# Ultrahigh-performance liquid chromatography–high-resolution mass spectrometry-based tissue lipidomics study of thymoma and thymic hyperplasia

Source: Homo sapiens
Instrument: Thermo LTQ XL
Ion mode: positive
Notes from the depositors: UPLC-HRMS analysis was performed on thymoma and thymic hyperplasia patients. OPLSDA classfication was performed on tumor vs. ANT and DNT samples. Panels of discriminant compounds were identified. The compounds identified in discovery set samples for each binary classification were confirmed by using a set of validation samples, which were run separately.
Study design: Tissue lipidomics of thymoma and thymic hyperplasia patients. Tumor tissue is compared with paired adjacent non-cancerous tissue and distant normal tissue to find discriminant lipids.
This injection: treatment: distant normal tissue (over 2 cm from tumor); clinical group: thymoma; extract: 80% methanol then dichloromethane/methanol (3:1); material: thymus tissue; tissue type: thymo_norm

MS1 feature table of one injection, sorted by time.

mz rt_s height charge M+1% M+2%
384.336 1017 2.8e4 - - -
429.392 1017 7.8e3 - - -
368.425 1017 5.8e3 - - -
384.310 1017 5.0e3 - - -
384.370 1018 1.1e4 - - -
116.107 1018 6.6e3 - - -
841.727 1018 5.8e3 - - -
851.711 1018 5.4e3 - - -
384.321 1019 9.6e3 - - -
151.061 1019 3.9e3 - - -
134.987 1019 3.8e3 - - -
900.845 1020 1.2e4 - - -
385.342 1020 1.1e4 - - -
901.778 1020 7.8e3 - - -
876.901 1021 1.3e4 - - -
876.968 1021 9.6e3 - - -
961.896 1021 5.0e3 - - -
602.489 1021 4.7e3 - - -
905.857 1022 2.3e4 - - -
100.650 1022 1.5e4 - - -
103.429 1022 1.5e4 - - -
1047.868 1022 7.2e3 1 66 -
144.065 1022 4.4e3 - - -
986.912 1022 4.3e3 - - -
603.461 1022 3.8e3 - - -
880.811 1023 2.8e4 - - -
198.091 1023 2.7e4 - - -
903.791 1023 2.1e4 1 44 -
219.204 1023 1.6e4 - - -
429.558 1023 1.2e4 - - -
225.707 1023 1.1e4 - - -
946.842 1023 9.9e3 1 59 -
219.454 1023 8.4e3 - - -
225.958 1023 8.1e3 - - -
268.077 1023 6.1e3 - - -
136.061 1023 6.1e3 - - -
139.058 1023 5.1e3 - - -
168.123 1023 4.3e3 - - -
1073.885 1023 4.3e3 - - -
284.034 1023 3.7e3 - - -
190.915 1023 3.6e3 - - -
283.839 1023 3.4e3 - - -
907.839 1024 1.5e4 - - -
338.334 1024 1.4e4 - - -
966.498 1024 8.2e3 - - -
241.626 1024 5.9e3 - - -
339.337 1024 5.9e3 - - -
1074.887 1024 5.1e3 - - -
315.594 1024 5.0e3 - - -
855.741 1025 3.7e4 1 59 26
877.839 1025 3.1e4 1 34 -
883.762 1025 2.4e4 - - -
876.869 1025 2.2e4 1 45 -
956.862 1025 2.1e4 1 64 -
871.716 1025 2.0e4 1 75 -
902.875 1025 1.8e4 1 45 -
850.818 1025 1.7e4 - - -
876.720 1025 1.3e4 - - -
902.899 1025 1.3e4 1 71 -
858.791 1025 1.1e4 - - -
876.672 1025 1.0e4 3 99 -
920.825 1025 9.8e3 1 61 -
618.558 1025 7.4e3 - - -
960.895 1025 6.5e3 - - -
158.964 1025 6.4e3 - - -
229.199 1025 5.9e3 - - -
833.779 1025 5.6e3 - - -
893.702 1025 5.4e3 - - -
157.134 1025 4.8e3 - - -
832.775 1025 4.7e3 - - -
109.076 1025 4.6e3 - - -
294.577 1025 3.3e3 - - -
198.096 1025 2.5e4 - - -
902.783 1025 2.5e4 1 62 34
384.336 1025 2.4e4 - - -
103.429 1025 1.2e4 - - -
933.856 1025 9.2e3 - - -
944.861 1025 9.0e3 - - -
829.724 1025 4.6e3 - - -
630.753 1025 4.3e3 - - -
158.081 1025 4.1e3 - - -
577.485 1026 7.7e3 - - -
980.863 1026 5.1e3 1 95 -
920.848 1026 4.5e3 - - -
163.133 1026 4.0e3 - - -
887.788 1026 3.9e3 - - -
577.439 1026 3.4e3 - - -
338.323 1027 9.9e3 - - -
827.780 1027 4.2e3 - - -
869.701 1027 4.1e3 - - -
272.938 1027 3.3e3 - - -
198.099 1028 1.9e4 - - -
125.986 1028 7.7e3 - - -
860.807 1029 6.8e3 - - -
945.866 1029 5.9e3 - - -
808.775 1029 5.0e3 - - -
429.341 1029 4.9e3 - - -
209.154 1030 4.9e3 - - -
818.724 1030 3.5e3 - - -
838.786 1031 4.8e4 1 49 -
